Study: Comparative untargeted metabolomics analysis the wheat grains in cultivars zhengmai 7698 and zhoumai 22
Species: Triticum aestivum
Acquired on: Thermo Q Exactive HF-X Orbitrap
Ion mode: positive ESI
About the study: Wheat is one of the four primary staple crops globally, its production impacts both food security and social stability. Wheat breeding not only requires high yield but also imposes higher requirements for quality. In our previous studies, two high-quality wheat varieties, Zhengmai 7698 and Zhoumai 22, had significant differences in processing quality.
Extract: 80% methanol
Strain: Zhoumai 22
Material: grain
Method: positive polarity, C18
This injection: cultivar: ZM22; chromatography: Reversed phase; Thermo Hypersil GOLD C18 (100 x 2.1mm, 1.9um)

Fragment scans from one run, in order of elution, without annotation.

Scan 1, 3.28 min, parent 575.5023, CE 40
575.4994 100
95.0862 35
300.9527 32
81.0704 31
67.0548 27
57.0706 23
69.0704 18
333.3981 16
522.9692 16
350.3568 16
300.9855 16
160.1111 16
97.1348 15
76.9335 15
110.1129 14

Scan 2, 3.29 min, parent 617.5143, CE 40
617.5113 100
300.9695 42
337.8946 15
67.0549 14
141.8245 12
81.0711 11

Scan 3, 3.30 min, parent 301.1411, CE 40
301.1390 100
219.9682 31
139.0395 9
258.0523 8
230.0574 8
291.0382 7
261.8905 6
82.9869 5

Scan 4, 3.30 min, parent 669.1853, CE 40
216.2588 100
669.1849 47
300.9499 24
296.8652 11

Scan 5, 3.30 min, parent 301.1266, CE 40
286.0475 100
273.0296 65
258.0513 64
284.6956 49
262.2893 44
245.0833 43

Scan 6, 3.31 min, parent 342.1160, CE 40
342.1161 100
181.0488 34
219.1203 26
219.0941 19
300.9718 15
283.2616 12
182.9114 8
129.1225 7
81.0468 7

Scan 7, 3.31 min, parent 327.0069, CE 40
216.1319 100
86.0970 38
300.9680 26
214.9304 14
55.9354 13
71.9298 12
272.3202 11
283.9078 10
66.9695 10

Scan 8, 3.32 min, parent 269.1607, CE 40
136.0616 100
137.0663 78
110.0714 5
216.2490 3
269.1609 1

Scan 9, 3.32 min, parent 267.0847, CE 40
136.0614 100

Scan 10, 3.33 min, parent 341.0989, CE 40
341.0977 100
300.9434 49
300.9849 34
228.0154 15
156.8524 14
162.9298 14

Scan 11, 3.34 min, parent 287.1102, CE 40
287.1101 100
81.0340 10
55.9352 9
263.9052 9
84.9606 7
261.8919 7
86.0973 5
122.9529 5

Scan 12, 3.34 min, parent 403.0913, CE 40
97.0290 100
300.9694 19
236.1636 11
69.9777 10

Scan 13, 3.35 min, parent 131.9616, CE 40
55.9354 100
104.9639 80

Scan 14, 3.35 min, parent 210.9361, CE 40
196.9212 100
168.9257 92
70.0656 48
84.9604 46
164.9702 40
130.9821 38
124.0360 37
186.9352 37
152.9314 35
169.1030 35
123.0435 34
180.2106 32
140.0834 32
81.0702 31
182.8883 31
105.9346 29
55.0190 29
105.0701 28
205.2541 28
86.9541 28
206.1922 28

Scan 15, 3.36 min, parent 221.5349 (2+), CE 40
58.0659 100
104.1075 16
148.0758 7
160.0759 7
216.5423 7
74.0609 5
111.0803 3
90.9481 3
175.9770 3
193.1593 3
72.9375 3
59.0690 3
121.0644 3
149.9612 3
161.9610 3
55.9350 3
202.8962 2
86.0966 2

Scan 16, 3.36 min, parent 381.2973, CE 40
300.9565 100
381.2968 57
128.1277 19
86.0973 18
55.9357 17

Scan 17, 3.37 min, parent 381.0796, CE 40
381.0770 100
300.9641 45
353.0766 24
172.1505 16
73.8950 15
179.1758 15
86.0967 14

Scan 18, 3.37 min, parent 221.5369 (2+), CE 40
58.0659 100
104.1074 15
160.0756 7
148.0758 6
74.0606 4
90.9486 4
111.0805 4
218.9229 4
175.9770 3
55.9351 3
121.0648 3
105.9347 3
193.1594 3
189.9929 3
202.8953 3
59.0690 3
132.9794 3
149.9613 2
161.9603 2
72.9376 2

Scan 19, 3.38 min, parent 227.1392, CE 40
183.9123 100
201.9229 54
55.9352 33
84.0814 28
167.0705 15
185.0284 14
144.9975 14
219.9331 13
203.9391 11
227.1402 11
213.9229 10
130.9822 10
209.9283 9
168.9254 8
185.9286 6
169.9332 6
196.9205 6
187.0455 5
177.0551 5
186.9368 5
212.9650 5
143.0022 4
214.9308 4
181.9339 3
184.9707 3
201.9434 3
165.9021 3
183.8847 2
167.9173 2
121.0654 2
208.8837 2
211.9082 2
80.9453 2
209.0824 2
90.9771 2
116.9665 2

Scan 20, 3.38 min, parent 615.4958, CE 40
615.4946 100
217.0123 54
217.0395 36
300.9627 29
316.9843 11

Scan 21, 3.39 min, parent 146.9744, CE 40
90.9480 100
62.3825 77
118.9429 69
59.4178 56
95.0242 54

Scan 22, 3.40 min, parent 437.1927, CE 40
437.1991 100
214.1992 98
214.2405 88
300.9795 37
226.2318 20
76.9303 19

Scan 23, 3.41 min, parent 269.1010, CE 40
136.0616 100
137.0663 83

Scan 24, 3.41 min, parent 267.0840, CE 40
136.0614 100

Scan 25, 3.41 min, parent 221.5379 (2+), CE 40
58.0659 100
104.1073 11
148.0758 7
160.0755 6
300.9723 5
74.0607 4
193.1595 4
105.9351 4
175.9760 4
55.9349 3
111.0802 3
90.9479 3
175.1487 3
72.9375 2

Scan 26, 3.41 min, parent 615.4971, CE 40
615.4962 100
300.9559 16
473.2155 12
251.1643 12
474.6828 10
67.0549 9
87.9342 9

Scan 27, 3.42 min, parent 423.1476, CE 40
423.1472 100
300.9753 3
140.0452 2
297.0835 2
69.9498 2

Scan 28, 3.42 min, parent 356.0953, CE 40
356.0959 100
300.9667 42
62.4558 11
62.4588 9
87.6465 8
242.3130 7
338.5626 7
325.6489 7
60.9581 7
70.1401 7
67.7950 7

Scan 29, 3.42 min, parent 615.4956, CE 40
213.9800 100
615.4938 67
300.9474 20
213.9548 19
118.9285 8
80.9926 7
202.2433 7
87.9360 6
50.9699 6

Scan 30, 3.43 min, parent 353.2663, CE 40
300.9469 100
353.2658 81
300.9886 67
173.0213 65
236.9918 37
145.0268 31

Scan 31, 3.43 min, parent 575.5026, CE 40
575.5027 100
300.9647 49
81.0701 25
95.0861 22
314.2187 18
118.1310 18
426.9779 18
79.8863 16
67.0546 15
144.1324 14

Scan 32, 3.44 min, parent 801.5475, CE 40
218.0861 100
801.5449 52
218.1114 33
300.9528 24
651.8165 21
300.9883 20
262.1817 20
123.0933 20
575.0647 19

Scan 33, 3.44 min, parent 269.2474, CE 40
136.0616 100
137.0663 82
57.0342 1

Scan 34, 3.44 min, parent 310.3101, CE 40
310.3085 100
219.8692 54
136.0754 45
300.9662 43
181.0641 36
259.8640 36
295.8895 29
83.0858 27
277.8736 26
274.0922 24
293.2856 23
57.0706 22
251.2816 19

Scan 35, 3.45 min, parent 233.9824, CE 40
188.0217 100
131.0002 87
206.0324 32
164.9570 25
143.9955 20
159.9897 16
84.9601 15
177.9561 14
186.0070 14
217.2290 13
55.9351 11
86.0968 11
142.0164 10
204.0170 10
158.0112 10
131.9956 9
217.2547 9
90.9479 9
103.9642 8
72.9378 8
116.9844 8
155.9956 8
117.9797 8
215.9716 7
233.9823 7
105.9801 7
149.0105 7
112.9903 6
119.9955 6
163.9853 6
174.9904 5
150.9780 5
149.9704 5
220.9065 5
191.9714 5
116.9636 5

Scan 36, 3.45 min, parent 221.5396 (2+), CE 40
58.0658 100
104.1075 14
148.0756 6
160.0756 6
74.0607 4
90.9480 3
218.9452 3
55.9351 3
72.9377 3
193.1589 3
59.0692 3
175.9767 3
111.0804 3
121.0644 2
146.0604 2
175.0869 2
192.9110 2
105.9351 2
202.8956 2

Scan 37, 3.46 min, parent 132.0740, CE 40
55.9352 100
73.9703 79
104.9635 78
99.1364 75

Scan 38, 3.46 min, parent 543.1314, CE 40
543.1327 100
300.9690 69
487.2004 26
111.0548 25
109.1374 22
387.1911 22
345.8001 21
80.9920 21
94.0371 20
238.2700 20

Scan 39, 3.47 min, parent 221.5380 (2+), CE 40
58.0659 100
104.1073 14
148.0755 6
215.3582 6
160.0759 5
215.3316 4
74.0607 3
90.9480 3
175.9769 3
59.0692 3
55.9351 3
175.0868 3
111.0803 3
189.9925 2
72.9378 2
175.1489 2
118.9427 2
163.9768 2
105.9351 2
161.9616 2
146.0601 2
193.1589 2
86.0969 2

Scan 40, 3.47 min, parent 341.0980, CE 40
341.0975 100
218.1687 86
297.1060 16
192.1321 15
57.0705 13
98.1271 12
102.8896 12
